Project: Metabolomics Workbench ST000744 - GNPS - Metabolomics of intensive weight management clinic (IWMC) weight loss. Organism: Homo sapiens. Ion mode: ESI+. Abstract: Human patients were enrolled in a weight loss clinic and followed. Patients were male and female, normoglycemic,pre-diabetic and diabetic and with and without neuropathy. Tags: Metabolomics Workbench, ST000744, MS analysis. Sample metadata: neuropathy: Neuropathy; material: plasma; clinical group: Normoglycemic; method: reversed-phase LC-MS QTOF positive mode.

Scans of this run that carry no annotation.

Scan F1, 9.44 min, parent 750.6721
88.1125|300; 451.3758|18; 477.3863|28; 479.4105|43; 491.4126|21; 493.4303|28; 505.4227|21; 507.4338|30; 507.4538|18; 521.4390|16; 549.4881|131; 563.5032|26; 589.5216|15; 750.6664|999

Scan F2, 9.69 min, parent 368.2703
88.1123|999; 89.1148|518; 90.1186|65; 145.1003|41; 199.9649|44; 262.2629|51; 323.3223|57

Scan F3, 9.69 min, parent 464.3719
74.0974|483; 88.1128|33; 223.0715|23; 341.0280|22; 447.1019|42; 464.3735|999

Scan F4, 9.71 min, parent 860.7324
549.4880|311; 551.5046|125; 573.4799|20; 577.5179|32; 587.4644|18; 589.4823|15; 843.6808|17; 843.7137|66; 860.7230|999

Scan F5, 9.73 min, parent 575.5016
149.0225|109; 150.0264|51; 205.0858|71; 206.0906|44; 263.2419|9; 279.1587|179; 280.1616|182; 296.1823|17; 515.1797|7; 575.5059|999

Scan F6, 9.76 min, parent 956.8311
88.1127|118; 871.6713|67; 873.7109|65; 874.7020|999; 898.6990|109

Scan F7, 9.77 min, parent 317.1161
59.0662|20; 88.1098|32; 128.9536|79; 210.9940|58; 256.8960|25; 256.9659|119; 256.9877|17; 257.0725|8; 300.2633|27; 317.1168|999

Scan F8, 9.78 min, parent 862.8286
88.1127|90; 547.4780|64; 549.4874|87; 563.4671|63; 575.5065|417; 601.5102|36; 603.5347|880; 845.7180|104; 862.8177|999

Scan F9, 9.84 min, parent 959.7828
59.0624|26; 663.4348|8; 664.4585|7; 797.6752|6; 823.6517|8; 874.6995|87; 899.6926|130; 899.7520|12; 900.6240|10; 901.7221|52; 956.6707|8; 959.7904|999

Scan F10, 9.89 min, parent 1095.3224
59.0648|30; 59.0766|6; 184.0759|10; 268.9973|28; 849.6810|36; 849.7200|14; 900.7488|30; 1029.8407|32; 1077.9315|16; 1095.3323|999

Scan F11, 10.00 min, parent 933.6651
875.7137|503; 915.8349|81; 933.6694|999

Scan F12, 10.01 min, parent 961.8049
59.0630|32; 876.7097|297; 901.7250|162; 903.7295|101; 926.8042|18; 944.7971|13; 961.7991|999

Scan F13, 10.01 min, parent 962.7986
59.0625|34; 599.5024|7; 600.5012|7; 699.5126|7; 877.7184|110; 902.6558|7; 902.6833|7; 902.7329|142; 903.7218|10; 904.7394|19; 904.7742|11; 927.7834|8; 944.8487|6; 945.7986|18; 962.8000|999

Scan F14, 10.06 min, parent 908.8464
262.2530|64; 287.2372|71; 325.2769|67; 337.2741|84; 561.4919|249; 563.5020|63; 575.5052|224; 587.5035|999; 589.5195|413; 599.5051|90; 609.4889|148; 610.5938|132; 611.5068|519; 621.4915|82; 623.5073|336; 628.6022|128; 635.5023|108; 649.5181|191; 651.5321|62; 826.6954|991; 890.8342|817; 891.7458|641

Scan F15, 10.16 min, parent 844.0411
184.0881|999; 547.4714|718; 573.4974|588; 575.4907|442; 599.5059|225; 826.8036|265

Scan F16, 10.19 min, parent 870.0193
264.2686|320; 265.2844|160; 313.2426|232; 523.4860|712; 537.5052|152; 549.4934|422; 571.4477|157; 573.4908|314; 573.5466|235; 575.4810|157; 575.4969|999; 587.5660|159; 587.5936|465; 587.6037|159; 589.5913|239; 597.4931|480; 599.5195|562; 603.5156|236; 603.5344|362; 603.5500|161; 853.7377|383; 853.7715|287

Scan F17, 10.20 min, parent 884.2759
264.2700|95; 287.2365|45; 563.5045|573; 575.5045|107; 576.5056|44; 577.5087|50; 579.8186|53; 580.8235|56; 585.4999|74; 586.5937|143; 587.5024|108; 589.5170|75; 599.5004|84; 600.5106|46; 601.5110|73; 611.5021|87; 625.5164|111; 866.8323|999; 867.7410|211

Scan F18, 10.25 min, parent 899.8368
261.2218|53; 263.2377|53; 339.2905|64; 575.5045|153; 576.5080|256; 578.5233|50; 598.4927|51; 599.5034|591; 600.5065|815; 601.5185|634; 602.5212|853; 603.5363|267; 604.5375|451; 625.5205|132; 626.5237|289; 628.5381|64; 864.7547|166; 882.7628|999; 896.9219|66

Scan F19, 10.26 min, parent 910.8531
203.1783|43; 262.2529|71; 264.2693|55; 269.2267|43; 287.2387|70; 563.5063|124; 577.5192|55; 589.5193|853; 591.5336|89; 601.5210|50; 611.5017|167; 612.6079|178; 613.5211|177; 623.5044|146; 625.5189|124; 630.6197|111; 637.5184|74; 651.5360|67; 828.7198|81; 892.8507|999; 893.7570|357

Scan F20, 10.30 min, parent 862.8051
561.4883|229; 562.4924|699; 563.4971|999; 564.5076|928; 565.5112|974; 574.4932|86; 575.5009|239; 576.5074|423; 577.5111|484; 578.5258|54; 579.5267|61; 587.5043|115; 588.5071|455; 589.5120|597; 590.5237|117; 591.5255|170; 601.5208|153; 602.5228|534; 603.5272|735; 604.5405|160; 605.5420|197; 845.7537|349

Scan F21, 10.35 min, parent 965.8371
59.0625|26; 864.7933|11; 880.7433|270; 883.7704|13; 905.7520|13; 921.7598|13; 965.8235|999

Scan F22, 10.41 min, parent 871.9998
571.4722|136; 572.5677|74; 573.4629|58; 573.4917|159; 574.5005|487; 575.4991|999; 576.5153|172; 577.5118|141; 597.4940|89; 598.4932|89; 598.5098|152; 599.4874|55; 599.5125|357; 600.4893|106; 600.5128|106; 601.5167|451; 784.5991|131; 854.6951|99; 854.8308|106; 855.7267|192; 855.7554|61; 857.7963|91

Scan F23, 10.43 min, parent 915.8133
59.0627|56; 610.8729|254; 611.8794|999; 612.8859|868; 613.8915|359; 614.8934|45; 915.8140|713

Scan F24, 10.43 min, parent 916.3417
610.8721|84; 611.8785|617; 612.8851|584; 613.8911|278; 614.8956|35; 916.3395|999

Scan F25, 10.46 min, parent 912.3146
264.2662|71; 269.2256|30; 287.2393|48; 589.5154|38; 591.5358|462; 599.5095|35; 607.8547|141; 608.8630|168; 609.8658|149; 610.8773|73; 611.8796|88; 612.8799|50; 613.5173|117; 614.6165|85; 625.5214|132; 630.6165|55; 894.8624|653; 895.7659|110; 905.7557|57; 912.3132|999

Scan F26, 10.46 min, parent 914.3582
264.2697|47; 589.5277|94; 591.5330|63; 592.5381|116; 593.5358|55; 599.5062|48; 601.5175|385; 608.8619|84; 609.8685|999; 610.8757|999; 611.8777|810; 612.8848|423; 613.8890|197; 615.5338|614; 617.5477|526; 627.5358|84; 629.5540|71; 632.6320|140; 634.6458|55; 895.8696|193; 896.8722|373; 897.8005|207

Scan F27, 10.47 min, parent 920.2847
577.5151|64; 613.8907|289; 614.8963|832; 615.9000|999

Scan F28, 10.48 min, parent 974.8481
102.1280|9; 267.2673|24; 601.5187|143; 675.5564|201; 677.5697|122; 957.8193|19; 974.8411|999

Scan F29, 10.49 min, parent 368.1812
88.1122|999; 89.1161|480; 90.1174|93; 135.1138|54; 145.0988|53; 147.1183|65; 159.1150|151; 160.1189|106; 161.1299|56; 187.1489|60; 213.1702|57; 216.1754|65; 228.1857|59; 233.2242|45; 241.1878|57; 256.2116|149; 260.2539|47; 312.2763|78; 351.2564|55

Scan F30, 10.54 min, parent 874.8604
575.5036|999; 577.5174|966; 601.5193|990; 603.5331|139; 857.7640|155
